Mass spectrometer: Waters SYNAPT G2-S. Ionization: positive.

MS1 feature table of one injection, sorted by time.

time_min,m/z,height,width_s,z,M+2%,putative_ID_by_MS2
2.82,109.065,8.2e3,17,-,-,
2.90,344.207,3.6e4,16,1,-,
2.90,397.110,1.5e4,12,1,-,
2.90,296.149,1.1e4,24,-,-,
2.90,272.186,9.0e3,16,-,-,
2.90,137.060,8.1e3,20,-,-,
2.96,279.132,1.1e5,12,-,-,
2.96,399.126,3.5e4,17,1,-,
2.96,223.094,1.5e4,20,-,-,
2.96,316.212,9.6e3,20,-,-,
2.96,407.094,9.5e3,17,-,-,
2.96,221.079,8.8e3,12,-,-,
2.96,130.050,6.8e3,17,1,-,
2.96,471.219,6.6e3,32,-,-,
2.96,359.130,4.1e3,32,-,-,
2.96,307.116,3.9e3,17,-,-,
2.96,446.148,3.6e3,24,-,-,
3.02,239.089,2.1e4,20,-,-,
3.02,164.071,1.3e4,29,-,-,
3.02,483.146,1.2e4,20,-,-,
3.02,302.142,1.1e4,15,-,-,
3.02,177.055,1.1e4,15,-,-,
3.02,451.193,9.4e3,15,-,-,
3.02,207.100,8.6e3,37,-,-,
3.02,459.125,7.7e3,12,-,-,
3.02,597.178,7.1e3,12,-,-,
3.02,193.050,6.8e3,20,-,-,
3.02,145.029,4.5e3,17,-,-,
3.10,211.131,1.0e4,29,-,-,
3.10,423.162,7.1e3,32,-,-,
3.10,323.158,5.1e3,25,1,-,
3.16,261.110,4.5e5,12,-,-,
3.16,203.107,1.2e5,17,-,-,C13H15O2+
3.16,157.102,8.0e4,17,-,-,
3.16,191.071,5.1e4,20,-,-,
3.16,175.112,2.6e4,17,-,-,
3.16,129.070,1.1e4,17,-,-,
3.16,365.121,9.7e3,25,-,-,
3.16,141.070,8.8e3,17,-,-,
3.16,117.071,8.4e3,17,-,-,
3.16,128.063,6.8e3,17,-,-,
3.16,291.131,6.4e3,24,-,-,
3.16,163.076,6.3e3,17,-,-,
3.16,115.055,5.2e3,17,-,-,
3.16,119.086,5.2e3,17,-,-,
3.16,393.116,4.8e3,37,-,-,
3.24,284.186,1.3e5,17,1,-,
3.24,387.162,2.7e4,13,-,-,
3.24,327.104,1.1e4,17,-,-,
3.24,675.100,1.1e4,17,-,-,
3.24,225.111,1.0e4,25,-,-,
3.24,463.157,9.3e3,29,-,-,
3.24,311.147,7.2e3,25,-,-,
3.24,449.178,6.5e3,13,-,-,
3.24,293.137,4.8e3,17,-,-,
3.30,427.157,1.2e4,20,1,-,
3.30,697.906,5.9e3,12,-,-,
3.30,300.088,5.6e3,13,-,-,
3.30,698.307,5.6e3,12,-,-,
3.30,130.066,4.5e3,17,-,-,
3.38,346.223,5.9e4,15,-,-,
3.38,345.152,1.9e4,20,-,-,
3.38,385.147,1.9e4,15,1,-,
3.38,437.142,4.9e3,29,-,-,
3.38,409.146,3.8e3,24,-,-,
3.38,371.167,3.6e3,33,-,-,
3.44,403.136,1.9e4,17,1,-,
3.44,245.115,9.6e3,12,-,-,
3.44,135.045,7.6e3,29,-,-,
3.49,221.079,3.8e4,15,-,-,
3.49,411.199,1.4e4,15,-,-,
3.49,284.186,1.2e4,24,-,-,
3.49,135.081,1.2e4,15,-,-,
3.49,462.233,1.2e4,29,1,-,
3.49,332.243,1.0e4,20,-,-,
3.57,344.243,2.8e4,13,-,-,
3.57,302.196,2.4e4,20,-,-,
3.57,225.111,6.5e3,20,-,-,
3.57,328.212,6.3e3,20,-,-,
3.57,209.116,4.9e3,49,-,-,
3.63,267.121,1.2e4,22,-,-,
3.63,205.087,9.1e3,17,-,-,
3.63,274.202,5.4e3,25,-,-,
3.63,393.118,4.9e3,29,-,-,
3.71,363.144,6.2e5,17,1,-,C19H23O7+
3.71,819.303,1.3e5,17,1,-,
3.71,381.154,1.0e5,17,1,3,
3.71,345.133,4.3e4,17,1,-,
3.71,130.066,3.1e4,32,-,-,
3.71,403.136,3.0e4,17,1,-,
3.71,299.128,2.9e4,17,1,-,
3.71,281.117,2.7e4,17,-,-,
3.71,327.123,2.4e4,17,-,-,
3.71,483.147,2.3e4,17,1,-,
3.71,271.133,2.2e4,20,-,-,
3.71,383.131,1.9e4,13,-,-,
3.71,253.123,1.6e4,17,-,-,
3.71,199.112,1.5e4,22,-,-,
3.71,400.127,1.5e4,24,-,-,
3.71,835.269,1.4e4,17,1,13,
